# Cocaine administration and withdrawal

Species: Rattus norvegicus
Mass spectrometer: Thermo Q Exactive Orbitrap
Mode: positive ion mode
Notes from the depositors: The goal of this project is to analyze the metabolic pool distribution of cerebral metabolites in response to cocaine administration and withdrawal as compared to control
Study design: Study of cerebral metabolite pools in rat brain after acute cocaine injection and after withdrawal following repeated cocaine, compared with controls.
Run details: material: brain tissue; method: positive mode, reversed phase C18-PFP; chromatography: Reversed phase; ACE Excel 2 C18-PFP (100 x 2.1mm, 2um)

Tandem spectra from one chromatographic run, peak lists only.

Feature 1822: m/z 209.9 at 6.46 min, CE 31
139.1:4 163.0:5 164.0:6 167.1:4 177.9:100 180.0:2 182.0:2 191.1:2 192.0:2

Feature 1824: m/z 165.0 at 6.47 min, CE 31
118.0:6 132.0:29 133.0:100 134.0:16 150.9:2

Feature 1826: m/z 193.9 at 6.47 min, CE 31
146.9:23 148.3:6 149.0:45 150.1:4 151.2:2 152.1:2 161.9:100 164.2:2 165.0:15 166.1:3 175.0:27 176.1:6 179.8:4

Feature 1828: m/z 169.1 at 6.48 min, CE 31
107.2:8 109.2:5 122.2:2 123.1:17 125.1:3 133.2:2 136.1:5 137.0:61 140.2:4 141.2:31 149.0:2 150.3:22 151.1:100 152.1:5 155.0:2

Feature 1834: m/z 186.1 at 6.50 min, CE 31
77.1:4 95.1:6 104.1:7 110.2:64 111.1:6 120.0:9 123.2:8 125.0:5 126.1:10 129.1:4 138.2:6 139.2:19 140.1:8 141.0:8 142.1:6 143.0:21 144.1:4 149.2:10 151.2:5 153.1:12 154.1:14 155.1:5 157.1:20 158.2:6 167.1:100 168.1:36 169.0:68 170.1:64

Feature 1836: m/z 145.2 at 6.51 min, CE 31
85.2:12 98.2:3 99.1:30 101.1:4 102.0:5 117.0:2 126.2:3 127.0:100

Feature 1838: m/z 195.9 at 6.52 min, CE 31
164.1:100

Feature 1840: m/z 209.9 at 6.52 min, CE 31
139.2:3 163.0:4 164.0:7 167.1:3 178.0:100 191.1:2 195.7:2

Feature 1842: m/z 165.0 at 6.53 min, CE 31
118.0:4 132.0:17 133.1:100 134.0:10

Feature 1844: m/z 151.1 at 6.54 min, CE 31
89.1:3 93.2:9 104.2:3 107.1:100 109.1:20 121.0:5 122.1:15 123.1:47 124.2:4 131.1:4 132.1:27 133.0:60 134.1:3

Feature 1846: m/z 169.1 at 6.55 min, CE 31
107.2:8 109.1:4 123.1:14 133.1:2 136.9:45 140.1:3 141.1:30 149.0:3 150.3:15 151.1:100 152.1:3

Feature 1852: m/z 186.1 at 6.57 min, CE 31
77.1:6 95.1:9 97.1:5 104.1:12 110.1:68 111.1:8 120.1:12 123.1:21 125.1:6 126.2:10 138.1:5 139.1:23 140.1:16 141.1:12 142.2:6 143.0:26 149.2:8 150.3:4 151.1:14 153.1:7 154.0:13 155.0:8 157.0:24 158.2:8 167.1:93 168.3:64 169.1:100 170.0:88

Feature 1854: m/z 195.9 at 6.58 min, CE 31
164.1:100

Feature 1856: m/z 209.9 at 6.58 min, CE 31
139.1:3 163.0:5 164.0:6 167.2:3 177.9:100 191.1:2

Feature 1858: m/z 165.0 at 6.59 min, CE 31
118.0:7 132.0:32 133.0:100 134.0:18 150.0:2

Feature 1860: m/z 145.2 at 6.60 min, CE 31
85.1:15 98.3:4 99.2:27 101.0:3 102.0:8 117.1:3 127.0:100

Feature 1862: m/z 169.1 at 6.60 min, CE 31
107.1:7 109.1:4 123.1:16 125.2:2 136.1:2 137.0:32 140.2:6 141.1:26 149.1:3 150.2:16 151.1:100 152.1:3

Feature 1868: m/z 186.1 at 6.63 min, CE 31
77.2:4 95.1:10 97.2:4 104.0:7 110.1:63 111.2:9 120.1:11 123.1:14 125.1:6 126.1:6 138.1:4 139.1:17 140.1:9 141.0:9 142.3:4 143.0:16 149.2:7 151.2:9 153.1:9 154.0:9 155.0:6 157.1:24 158.2:7 159.0:5 167.0:100 168.2:39 169.1:96 170.1:73

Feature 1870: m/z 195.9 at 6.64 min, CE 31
164.1:100

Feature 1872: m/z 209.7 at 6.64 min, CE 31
139.0:5 163.0:12 164.0:7 167.1:5 177.9:100 182.0:3 191.1:4 192.0:3 195.7:2

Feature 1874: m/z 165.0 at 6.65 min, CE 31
118.0:8 132.0:33 133.0:100 134.0:19 147.0:3 149.9:3

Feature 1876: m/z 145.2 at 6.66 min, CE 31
85.1:15 98.2:3 99.1:27 102.0:4 127.0:100

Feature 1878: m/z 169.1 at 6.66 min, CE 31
107.1:7 109.2:3 123.1:15 136.4:2 137.1:22 140.1:3 141.1:30 149.1:3 150.2:15 151.2:100 152.1:5

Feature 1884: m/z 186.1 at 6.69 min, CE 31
77.1:5 95.1:8 104.1:8 109.5:4 110.2:52 111.1:7 120.0:10 123.1:16 125.1:5 126.1:7 129.2:4 138.3:6 139.1:17 140.3:9 141.1:5 142.3:5 143.1:15 149.1:6 150.1:3 151.1:11 153.2:8 154.1:7 157.0:22 158.1:7 167.1:100 168.3:45 169.1:69 170.0:64

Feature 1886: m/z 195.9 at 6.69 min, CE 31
164.0:100

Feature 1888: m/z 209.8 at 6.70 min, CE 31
139.1:3 163.0:6 164.0:7 167.1:4 177.9:100 191.1:2 192.1:2

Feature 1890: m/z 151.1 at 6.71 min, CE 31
93.2:9 104.1:2 107.1:92 109.2:18 121.1:3 122.1:8 123.1:35 131.4:5 132.0:50 133.0:100 134.1:3

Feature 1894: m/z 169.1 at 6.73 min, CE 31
107.1:8 109.2:4 123.1:14 137.0:15 140.2:4 141.1:29 149.1:3 150.3:19 151.1:100 152.1:3

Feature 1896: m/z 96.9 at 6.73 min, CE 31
55.2:6 68.1:4 69.1:22 79.0:100 96.8:4

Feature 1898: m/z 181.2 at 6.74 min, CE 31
132.1:3 133.2:55 134.2:95 135.1:32 136.2:2 149.0:100 151.0:2 152.1:12 153.1:4 161.0:3 162.1:8 163.1:17 164.1:4

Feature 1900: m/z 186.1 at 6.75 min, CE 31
77.0:6 95.1:8 104.1:10 110.1:57 111.1:8 120.0:12 123.2:23 125.2:5 126.2:6 127.1:3 138.1:4 139.1:19 140.1:9 141.0:5 142.8:24 144.1:3 149.2:9 150.2:4 151.0:12 153.2:7 154.2:6 156.5:4 157.1:18 158.2:8 167.0:96 168.2:51 169.0:100 170.0:87

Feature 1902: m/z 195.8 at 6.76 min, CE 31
163.9:100 177.1:3 178.0:3

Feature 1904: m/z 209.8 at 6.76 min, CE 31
139.1:4 163.0:6 164.0:6 167.1:3 177.9:100 182.0:2 191.0:2 192.0:2

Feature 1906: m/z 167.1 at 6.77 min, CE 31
95.1:3 96.8:3 105.2:6 107.2:7 109.2:4 111.2:2 120.1:80 121.1:38 122.2:3 123.1:12 124.1:4 125.2:6 130.1:3 132.1:3 134.1:7 135.1:100 136.0:5 137.3:2 138.2:10 139.1:19 140.1:3 148.3:10 149.1:64 150.2:7 153.0:2

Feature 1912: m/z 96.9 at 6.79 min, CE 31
55.1:6 69.1:16 79.1:100 97.1:3

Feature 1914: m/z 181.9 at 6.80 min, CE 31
133.2:53 134.2:100 135.1:41 136.1:5 149.0:42 150.0:5 153.0:3 154.1:5 161.0:2 162.1:3 163.1:10 164.0:12 165.1:3

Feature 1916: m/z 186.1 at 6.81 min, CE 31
77.1:8 95.0:10 97.2:3 104.1:7 107.2:3 109.4:4 110.1:55 111.1:8 120.1:14 123.2:26 125.2:3 126.2:6 138.0:6 139.2:21 140.1:7 141.1:4 142.9:22 149.1:9 150.6:7 151.2:12 153.1:8 154.1:6 157.1:21 158.2:7 167.1:94 168.2:50 169.1:100 170.1:87

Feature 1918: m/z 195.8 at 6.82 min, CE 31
149.0:2 151.0:3 163.9:100 177.1:5 178.0:5

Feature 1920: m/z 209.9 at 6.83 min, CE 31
139.1:4 163.0:8 164.0:7 167.1:4 177.9:100 180.0:2 191.1:3 192.0:3 195.7:2

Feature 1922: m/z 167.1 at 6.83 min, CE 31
96.0:2 97.2:2 105.1:6 107.2:12 109.1:6 111.2:5 120.1:100 121.2:60 122.1:4 123.1:17 124.1:6 125.1:12 126.2:3 131.0:3 132.0:5 134.2:6 135.0:78 136.0:6 137.1:4 138.1:12 139.1:34 140.1:4 148.2:10 149.1:78 150.1:16 151.3:2

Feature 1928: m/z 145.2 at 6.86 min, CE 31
85.1:17 98.3:4 99.1:26 102.1:6 117.1:2 127.0:100

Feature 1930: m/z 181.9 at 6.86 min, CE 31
133.2:46 134.2:100 135.2:44 136.1:5 149.0:30 150.1:3 153.1:3 154.1:6 162.0:3 163.2:13 164.1:16 165.0:3

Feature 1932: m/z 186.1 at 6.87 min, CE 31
77.1:7 95.2:10 97.2:3 104.2:9 107.2:2 109.2:3 110.1:47 111.1:7 120.0:15 123.2:23 125.1:4 126.1:5 138.1:5 139.2:17 140.2:9 141.1:6 142.5:3 143.1:16 149.2:6 151.1:13 153.0:6 154.0:3 157.1:21 158.2:6 167.1:81 168.2:47 169.0:98 170.1:100

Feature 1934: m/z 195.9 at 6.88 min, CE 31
148.9:3 151.0:4 152.0:2 163.9:100 167.1:5 177.1:10 177.9:9

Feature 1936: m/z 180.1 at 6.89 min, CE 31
105.0:4 120.0:3 121.1:4 123.2:4 132.3:15 133.1:100 134.1:97 135.1:27 136.2:4 137.1:3 138.1:2 145.0:4 147.0:22 148.0:10 149.0:4 149.9:5 151.0:75 152.1:35 153.2:3 161.1:23 162.0:50 163.1:86 165.0:3

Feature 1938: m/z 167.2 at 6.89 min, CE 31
81.2:3 93.2:2 97.2:2 105.1:10 107.1:11 109.2:6 111.2:4 117.1:3 120.1:100 121.1:81 122.3:9 123.1:18 124.1:9 125.2:12 126.2:4 130.0:3 131.1:4 132.1:3 134.9:50 136.1:2 137.1:3 138.2:15 139.1:34 140.1:6 148.2:14 149.0:96 150.1:24

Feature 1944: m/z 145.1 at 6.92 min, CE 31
85.2:18 98.2:5 99.1:30 102.0:9 103.2:3 117.2:2 126.3:8 127.1:100

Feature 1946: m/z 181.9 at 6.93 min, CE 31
133.1:46 134.1:100 135.1:43 136.1:6 149.0:10 153.1:4 154.2:6 161.0:3 162.1:4 163.3:14 164.0:23 165.0:2

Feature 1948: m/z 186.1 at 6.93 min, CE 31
77.2:7 95.0:10 97.2:3 104.1:10 110.1:43 111.2:7 120.0:13 123.2:25 125.1:4 126.2:5 138.1:5 139.2:14 140.1:8 141.1:3 142.5:7 143.2:18 149.2:4 150.2:3 151.1:14 153.0:5 154.0:2 157.1:14 158.1:5 159.1:2 167.1:79 168.3:40 169.1:100 170.0:100

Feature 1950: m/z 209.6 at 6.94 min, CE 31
124.2:2 139.1:24 149.1:3 153.2:2 163.0:58 164.0:11 164.9:3 166.1:4 167.1:22 168.2:3 177.2:12 178.0:100 179.0:3 180.0:6 181.1:4 182.0:9 191.1:14 192.0:19 193.1:3

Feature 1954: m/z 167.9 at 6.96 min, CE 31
81.2:2 97.2:2 105.2:4 107.2:5 111.1:2 120.1:2 121.1:23 122.1:9 123.2:9 124.2:3 125.1:7 126.2:4 135.0:6 138.5:3 139.1:14 140.2:16 149.1:35 150.0:100 151.1:15
